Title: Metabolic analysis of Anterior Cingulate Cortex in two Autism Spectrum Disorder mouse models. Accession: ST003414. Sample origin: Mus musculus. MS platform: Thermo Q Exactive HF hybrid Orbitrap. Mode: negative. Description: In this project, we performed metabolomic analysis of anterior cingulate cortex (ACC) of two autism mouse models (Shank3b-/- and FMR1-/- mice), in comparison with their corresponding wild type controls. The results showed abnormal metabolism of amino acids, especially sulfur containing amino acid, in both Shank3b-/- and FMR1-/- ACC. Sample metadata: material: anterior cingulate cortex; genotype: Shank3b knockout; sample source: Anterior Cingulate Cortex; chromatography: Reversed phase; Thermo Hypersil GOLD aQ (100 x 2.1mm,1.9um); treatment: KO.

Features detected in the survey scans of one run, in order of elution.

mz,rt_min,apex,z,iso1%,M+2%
174.935,6.29,2.6e5,-,-,-
116.951,6.29,1.8e5,-,-,-
235.039,6.29,1.4e5,-,-,-
112.052,6.31,5.5e5,-,-,-
116.907,6.32,1.7e5,-,-,-
235.044,6.32,1.6e5,-,-,-
234.914,6.32,1.3e5,-,-,-
236.040,6.34,2.5e5,-,-,-
235.905,6.34,1.5e5,-,-,-
236.044,6.37,1.5e5,-,-,-
160.939,6.37,2.0e5,-,-,-
116.952,6.38,1.9e5,-,-,-
115.944,6.38,1.2e5,-,-,-
686.144,6.38,1.1e5,-,-,-
235.905,6.39,1.8e5,-,-,-
115.923,6.39,1.3e5,-,-,-
116.951,6.41,1.8e5,-,-,-
235.912,6.43,2.1e5,-,-,-
515.203,6.43,1.1e5,1,19,-
212.003,6.43,1.2e5,-,-,-
101.061,6.45,6.5e5,-,-,-
116.907,6.45,1.6e5,-,-,-
234.914,6.45,1.3e5,-,-,-
235.045,6.45,1.1e5,-,-,-
116.952,6.47,1.8e5,-,-,-
260.187,6.47,1.1e5,-,-,-
234.910,6.50,1.5e5,-,-,-
115.898,6.50,1.2e5,-,-,-
236.043,6.51,1.7e5,-,-,-
121.030,6.52,7.1e5,-,-,-
234.915,6.52,1.3e5,-,-,-
186.114,6.53,6.4e5,1,10,-
256.237,6.54,6.8e5,-,-,-
112.052,6.54,5.2e5,-,-,-
236.036,6.54,1.5e5,-,-,-
411.128,6.54,1.1e5,1,16,-
116.952,6.55,1.9e5,-,-,-
115.943,6.56,1.3e5,-,-,-
236.039,6.57,2.5e5,-,-,-
235.041,6.57,1.5e5,-,-,-
582.193,6.58,2.1e5,1,29,-
234.990,6.58,1.2e5,-,-,-
235.912,6.58,2.0e5,-,-,-
235.906,6.59,2.1e5,-,-,-
234.909,6.59,1.3e5,-,-,-
160.939,6.60,2.1e5,-,-,-
116.931,6.60,2.1e5,-,-,-
403.179,6.61,4.3e5,2,44,-
112.052,6.62,5.4e5,-,-,-
807.367,6.62,2.0e5,1,44,13
236.044,6.63,1.4e5,-,-,-
269.249,6.65,1.6e5,-,-,-
236.036,6.68,1.7e5,-,-,-
236.043,6.70,2.0e5,-,-,-
116.953,6.70,1.9e5,-,-,-
115.944,6.70,1.3e5,-,-,-
235.044,6.70,1.2e5,-,-,-
116.907,6.71,1.7e5,-,-,-
115.924,6.71,1.5e5,-,-,-
101.061,6.72,6.7e5,-,-,-
160.939,6.72,2.0e5,-,-,-
235.909,6.74,2.3e5,-,-,-
236.036,6.75,1.8e5,-,-,-
235.038,6.75,1.1e5,-,-,-
115.924,6.76,1.3e5,-,-,-
235.912,6.77,1.6e5,-,-,-
236.039,6.77,2.2e5,-,-,-
171.013,6.79,3.8e5,-,-,-
116.922,6.79,9.2e5,-,-,-
235.907,6.79,2.2e5,-,-,-
116.951,6.81,1.9e5,-,-,-
579.251,6.82,1.1e5,2,76,-
115.943,6.84,1.5e5,-,-,-
692.340,6.84,1.3e5,1,35,-
236.043,6.84,1.9e5,-,-,-
235.045,6.84,1.1e5,-,-,-
116.907,6.85,1.7e5,-,-,-
234.914,6.85,1.2e5,-,-,-
115.900,6.85,1.2e5,-,-,-
116.931,6.86,2.1e5,-,-,-
116.953,6.86,1.7e5,-,-,-
234.982,6.86,1.6e5,-,-,-
115.945,6.86,1.3e5,-,-,-
507.743,6.86,1.3e5,2,50,-
236.037,6.89,1.9e5,-,-,-
234.910,6.90,1.3e5,-,-,-
116.932,6.91,1.6e5,-,-,-
115.924,6.91,1.4e5,-,-,-
160.939,6.94,2.0e5,-,-,-
234.989,6.95,1.1e5,-,-,-
248.080,6.95,1.9e5,1,13,-
235.045,6.95,1.1e5,-,-,-
134.048,6.96,3.5e5,-,-,-
116.907,6.96,1.8e5,-,-,-
399.237,6.98,3.3e5,1,21,-
116.952,7.01,1.9e5,1,12,-
115.943,7.01,1.5e5,-,-,-
235.040,7.01,1.3e5,-,-,-
236.039,7.01,2.2e5,1,20,-
277.066,7.02,1.1e5,-,-,-
129.056,7.02,6.1e5,-,-,-
116.952,7.02,1.8e5,-,-,-
101.061,7.03,7.0e5,-,-,-
235.905,7.03,1.8e5,-,-,-
234.908,7.03,1.1e5,-,-,-
235.912,7.05,1.8e5,-,-,-
115.900,7.06,1.4e5,-,-,-
235.908,7.09,2.1e5,-,-,-
116.906,7.09,1.8e5,-,-,-
234.911,7.09,1.3e5,-,-,-
116.931,7.11,2.0e5,-,-,-
115.923,7.11,1.7e5,-,-,-
159.103,7.11,2.2e5,1,10,-
391.572,7.12,3.3e5,2,31,-
236.042,7.12,1.7e5,-,-,-
160.939,7.13,1.9e5,-,-,-
235.913,7.13,1.2e5,-,-,-
115.900,7.14,1.2e5,-,-,-
235.906,7.15,1.7e5,-,-,-
419.709,7.15,2.6e5,2,42,-
116.952,7.16,1.8e5,-,-,-
115.944,7.16,1.5e5,-,-,-
201.114,7.17,1.3e5,-,-,-
236.036,7.20,1.7e5,-,-,-
115.898,7.20,1.5e5,-,-,-
236.041,7.24,2.1e5,-,-,-
235.905,7.25,1.1e5,-,-,-
235.909,7.26,2.0e5,-,-,-
116.906,7.28,1.7e5,-,-,-
235.038,7.29,1.1e5,-,-,-
115.899,7.30,1.5e5,-,-,-
323.089,7.31,3.0e5,1,16,-
236.043,7.31,1.7e5,-,-,-
421.706,7.31,1.3e5,2,33,-
116.952,7.33,1.9e5,-,-,-
160.939,7.34,1.9e5,-,-,-
116.907,7.34,1.8e5,-,-,-
115.899,7.34,1.6e5,-,-,-
235.985,7.34,1.4e5,-,-,-
235.988,7.35,1.6e5,-,-,-
115.944,7.37,1.6e5,-,-,-
235.042,7.37,1.4e5,-,-,-
135.046,7.38,2.5e5,-,-,-
235.912,7.43,1.7e5,-,-,-
116.922,7.45,1.1e6,-,-,-
235.905,7.45,1.5e5,-,-,-
160.939,7.46,1.9e5,-,-,-
234.982,7.46,1.4e5,-,-,-
236.036,7.46,1.1e5,-,-,-
116.951,7.47,1.5e5,-,-,-
115.943,7.47,1.5e5,-,-,-
235.039,7.47,1.2e5,-,-,-
234.909,7.50,1.2e5,-,-,-
455.099,7.51,1.4e5,-,-,-
500.205,7.52,2.2e5,2,49,-
236.040,7.53,2.1e5,-,-,-
116.952,7.53,1.7e5,-,-,-
115.944,7.53,1.6e5,-,-,-
235.042,7.53,1.3e5,-,-,-
116.922,7.54,1.2e6,-,-,-
236.043,7.55,1.6e5,-,-,-
1230.099,7.56,1.4e5,-,-,-
116.906,7.58,1.7e5,-,-,-
115.898,7.58,1.6e5,-,-,-
1056.006,7.61,1.1e5,2,88,-
234.911,7.61,1.2e5,-,-,-
509.274,7.61,1.2e5,1,30,-
235.041,7.61,1.3e5,-,-,-
862.281,7.64,1.5e5,2,68,-
202.109,7.64,7.0e5,1,10,-
160.939,7.64,1.9e5,-,-,-
234.982,7.64,1.2e5,-,-,-
115.944,7.66,1.7e5,-,-,-
183.005,7.66,1.6e5,-,-,-
235.905,7.66,1.5e5,-,-,-
234.987,7.66,1.2e5,-,-,-
115.944,7.67,1.6e5,-,-,-
116.953,7.67,1.5e5,-,-,-
234.914,7.69,1.1e5,-,-,-
235.912,7.70,1.8e5,-,-,-
236.037,7.72,1.6e5,-,-,-
235.039,7.72,1.2e5,-,-,-
235.908,7.72,2.0e5,-,-,-
160.939,7.74,1.8e5,-,-,-
116.907,7.74,1.6e5,-,-,-
1184.538,7.75,2.3e5,-,-,-
115.923,7.75,1.9e5,-,-,-
116.931,7.75,1.8e5,-,-,-
115.899,7.75,1.7e5,-,-,-
1184.036,7.76,3.9e5,1,19,-
1183.786,7.76,2.7e5,2,119,-
1183.535,7.76,1.4e5,-,-,-
235.963,7.77,1.6e5,-,-,-
676.017,7.77,1.3e5,-,-,-
676.160,7.77,1.1e5,-,-,-
116.931,7.79,1.8e5,-,-,-
235.912,7.79,1.5e5,-,-,-
235.988,7.79,1.5e5,-,-,-
160.939,7.80,1.8e5,-,-,-
115.925,7.80,1.6e5,-,-,-
235.905,7.80,1.4e5,1,20,-
235.041,7.81,1.3e5,-,-,-
121.030,7.81,9.8e5,-,-,-
115.923,7.84,2.7e5,-,-,-
116.931,7.84,2.6e5,-,-,-
235.040,7.84,1.3e5,-,-,-
236.044,7.85,1.3e5,-,-,-
115.945,7.85,1.1e5,-,-,-
236.039,7.86,2.0e5,-,-,-
1183.791,7.89,1.1e5,-,-,-
1183.539,7.89,1.2e5,-,-,-
115.923,7.90,2.1e5,-,-,-
115.898,7.90,1.8e5,-,-,-
116.931,7.91,1.8e5,-,-,-
115.945,7.91,1.7e5,-,-,-
599.288,7.93,4.0e5,2,60,-
115.943,7.93,1.8e5,-,-,-
116.953,7.93,1.6e5,-,-,-
115.900,7.96,1.7e5,-,-,-
116.907,7.96,1.5e5,-,-,-
116.905,7.97,1.6e5,-,-,-
236.036,7.97,1.2e5,-,-,-
236.039,7.99,2.0e5,-,-,-
235.985,7.99,1.3e5,-,-,-
200.130,7.99,1.1e5,-,-,-
115.944,8.00,1.8e5,-,-,-
115.923,8.00,2.1e5,-,-,-
116.931,8.00,1.8e5,-,-,-
943.750,8.02,1.9e5,3,128,-
115.916,8.04,1.1e5,-,-,-
235.912,8.05,1.6e5,-,-,-
236.093,8.05,7.9e5,1,14,-
115.923,8.06,2.1e5,-,-,-
116.931,8.06,1.9e5,-,-,-
234.982,8.06,1.4e5,-,-,-
115.899,8.06,1.8e5,-,-,-
236.043,8.09,1.7e5,-,-,-
115.945,8.09,1.6e5,-,-,-
116.953,8.09,1.4e5,-,-,-
235.907,8.10,1.9e5,-,-,-
115.898,8.10,1.7e5,-,-,-
134.048,8.11,1.1e5,-,-,-
116.951,8.12,1.6e5,-,-,-
506.264,8.13,1.5e5,-,-,-
116.906,8.14,1.6e5,-,-,-
236.043,8.14,1.2e5,-,-,-
145.088,8.14,1.2e5,-,-,-
115.899,8.15,1.9e5,-,-,-
234.911,8.15,1.2e5,-,-,-
236.036,8.15,1.2e5,-,-,-
115.943,8.16,1.9e5,-,-,-
115.917,8.16,1.1e5,-,-,-
115.077,8.18,5.3e5,1,8,-
116.952,8.18,1.6e5,-,-,-
889.405,8.19,1.4e5,2,106,-
115.944,8.20,1.9e5,-,-,-
116.952,8.20,1.6e5,-,-,-
115.899,8.21,1.9e5,-,-,-
235.911,8.21,1.9e5,-,-,-
375.132,8.23,3.4e5,1,19,-
255.089,8.24,4.6e5,1,16,-
235.906,8.24,1.6e5,-,-,-
235.912,8.25,1.3e5,-,-,-
564.285,8.26,7.9e5,2,61,-
115.916,8.27,1.1e5,-,-,-
116.905,8.28,1.5e5,-,-,-
1244.072,8.28,7.6e5,2,123,-
710.610,8.28,2.8e5,-,-,-
236.037,8.28,1.5e5,-,-,-
995.256,8.28,1.5e5,-,-,-
829.547,8.28,1.4e5,-,-,-
995.859,8.28,1.1e5,-,-,-
1244.322,8.29,9.5e5,2,77,-
115.898,8.29,2.0e5,-,-,-
1258.302,8.29,1.9e5,2,97,-
235.910,8.29,1.8e5,-,-,-
829.046,8.29,1.5e5,3,118,-
995.056,8.29,1.2e5,-,-,-
1243.821,8.29,3.2e5,-,-,-
711.039,8.29,1.6e5,-,-,-
1258.051,8.29,1.2e5,2,156,-
234.914,8.29,1.1e5,-,-,-
710.466,8.30,2.6e5,-,-,-
829.213,8.30,1.8e5,-,-,-
710.753,8.30,2.4e5,-,-,-
995.457,8.30,1.6e5,-,-,-
710.896,8.30,1.4e5,-,-,-
115.944,8.31,2.1e5,1,13,-
151.041,8.31,1.1e5,-,-,-
460.178,8.34,1.3e5,-,-,-
1116.222,8.34,1.1e5,-,-,-
160.939,8.35,2.0e5,-,-,-
1115.219,8.35,1.1e5,3,144,-
115.899,8.36,2.1e5,-,-,-
235.911,8.36,1.9e5,-,-,-
116.931,8.42,2.0e5,-,-,-
516.269,8.42,1.8e5,1,22,-
235.985,8.42,1.3e5,-,-,-
115.898,8.43,2.2e5,-,-,-
115.916,8.44,1.1e5,-,-,-
116.907,8.45,1.4e5,-,-,-
116.906,8.48,1.7e5,-,-,-
234.911,8.50,1.2e5,-,-,-
115.923,8.52,2.3e5,-,-,-
116.931,8.52,1.8e5,-,-,-
235.988,8.52,1.5e5,-,-,-
236.043,8.53,1.3e5,-,-,-
358.199,8.54,1.7e5,1,21,-
115.900,8.55,1.4e5,-,-,-
116.907,8.55,1.1e5,-,-,-
235.908,8.57,1.9e5,-,-,-
235.913,8.59,1.4e5,-,-,-
486.259,8.59,1.1e5,-,-,-
173.119,8.62,2.3e5,1,11,-
115.916,8.62,1.2e5,-,-,-
746.666,8.63,1.1e5,-,-,-
1245.606,8.63,3.2e5,1,18,-
1245.356,8.63,2.4e5,2,120,-
1246.107,8.63,2.0e5,-,-,-
215.129,8.66,2.6e5,1,11,-
116.952,8.66,1.7e5,-,-,-
792.347,8.67,1.9e5,3,122,-
235.905,8.68,1.3e5,-,-,-
236.039,8.69,1.9e5,-,-,-
115.900,8.70,2.0e5,-,-,-
225.008,8.73,2.5e5,-,-,-
1188.531,8.75,1.1e5,2,123,-
955.808,8.76,1.1e5,-,-,-
792.019,8.76,2.4e5,3,127,-
954.471,8.76,2.2e5,3,147,-
235.040,8.77,1.4e5,-,-,-
115.898,8.78,2.3e5,1,12,-
115.924,8.79,2.7e5,-,-,-
235.988,8.79,1.2e5,-,-,-
115.917,8.79,1.1e5,-,-,-
115.943,8.79,2.3e5,-,-,-
116.951,8.79,1.7e5,-,-,-
997.505,8.80,2.6e5,3,94,-
458.162,8.80,2.0e5,1,25,-
115.923,8.81,2.6e5,-,-,-
116.931,8.81,2.0e5,-,-,-
997.170,8.82,1.7e5,1,87,-
160.939,8.83,2.0e5,-,-,-
1221.509,8.83,1.1e5,-,-,-
115.917,8.85,1.2e5,-,-,-
1301.875,8.88,1.1e5,-,-,-
115.923,8.89,2.5e5,-,-,-
235.911,8.89,1.5e5,-,-,-
115.916,8.89,1.5e5,-,-,-
235.969,8.89,1.4e5,-,-,-
115.897,8.90,1.7e5,-,-,-
112.052,8.91,6.0e5,-,-,-
707.922,8.91,2.2e5,-,-,-
235.042,8.91,1.6e5,-,-,-
1254.350,8.92,3.1e5,-,-,-
825.911,8.92,2.5e5,-,-,-
992.297,8.92,2.3e5,-,-,-
235.963,8.92,1.3e5,-,-,-
236.036,8.92,1.1e5,-,-,-
115.917,8.92,1.1e5,-,-,-
991.694,8.92,6.9e5,-,-,-
991.895,8.92,4.2e5,-,-,-
1253.599,8.92,3.6e5,2,128,-
1253.349,8.92,2.0e5,-,-,-
707.779,8.92,2.0e5,-,-,-
991.093,8.92,1.7e5,-,-,-
137.765,8.92,1.6e5,-,-,-
1245.115,8.92,1.6e5,1,30,-
137.793,8.92,1.3e5,-,-,-
137.709,8.92,1.2e5,-,-,-
825.744,8.92,1.2e5,3,209,-
991.494,8.92,8.4e5,1,16,-
1253.849,8.92,5.0e5,1,26,-
708.066,8.92,2.7e5,-,-,-
137.737,8.92,1.7e5,-,-,-
708.352,8.92,1.2e5,-,-,-
826.245,8.93,2.7e5,-,-,-
115.899,8.93,2.6e5,-,-,-
116.906,8.93,2.0e5,-,-,-
708.209,8.93,1.7e5,-,-,-
707.636,8.93,1.4e5,-,-,-
826.579,8.93,1.3e5,-,-,-
991.294,8.93,4.8e5,-,-,-
1245.366,8.93,1.8e5,-,-,-
992.095,8.94,2.9e5,-,-,-
1241.122,8.94,2.7e5,-,-,-
288.219,8.94,1.4e5,-,-,-
248.987,8.94,2.0e5,-,-,-
231.065,8.94,1.9e5,-,-,-
235.040,8.94,1.5e5,-,-,-
1245.615,8.94,1.2e5,-,-,-
235.905,8.94,1.2e5,-,-,-
326.021,8.95,7.2e5,-,-,-
325.024,8.95,5.3e5,-,-,-
116.931,8.95,2.6e5,-,-,-
1244.859,8.95,2.0e5,-,-,-
235.969,8.95,2.2e5,-,-,-
115.900,8.95,2.1e5,-,-,-
327.019,8.95,1.7e5,-,-,-
116.907,8.95,1.7e5,-,-,-
